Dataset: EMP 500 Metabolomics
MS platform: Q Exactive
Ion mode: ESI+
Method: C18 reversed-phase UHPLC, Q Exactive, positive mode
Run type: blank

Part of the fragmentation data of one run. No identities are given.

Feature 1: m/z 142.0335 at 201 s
56.965; 0.08
70.013; 0.17
79.018; 1.00
88.023; 0.51
97.028; 0.03
113.964; 0.02
125.023; 0.02

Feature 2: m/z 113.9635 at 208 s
62.024; 0.04
71.029; 1.00
72.937; 0.08
80.035; 0.19
90.948; 0.04
91.001; 0.02
96.081; 0.02
100.024; 0.04

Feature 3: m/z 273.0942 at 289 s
80.948; 0.21
82.945; 0.10
89.103; 0.02
131.169; 0.02
155.975; 0.05
230.141; 0.05
231.124; 0.05
273.096; 1.00

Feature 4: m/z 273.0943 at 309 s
80.948; 0.18
82.945; 0.07
121.015; 0.02
124.087; 0.02
155.975; 0.07
230.141; 0.10
231.124; 0.03
238.949; 0.03
262.885; 0.02
273.095; 1.00

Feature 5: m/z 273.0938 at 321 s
61.994; 0.01
80.948; 0.14
82.945; 0.03
100.055; 0.01
124.087; 0.03
155.975; 0.05
170.109; 0.02
230.140; 0.09
231.123; 0.03
273.094; 1.00

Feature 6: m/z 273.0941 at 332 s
80.108; 0.01
80.948; 0.09
82.945; 0.03
124.087; 0.02
126.156; 0.01
230.141; 0.07
231.124; 0.03
273.095; 1.00

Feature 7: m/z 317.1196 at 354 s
61.081; 0.02
80.948; 0.38
82.945; 0.11
90.977; 0.03
153.936; 0.05
253.862; 0.05
271.873; 0.10
317.120; 1.00
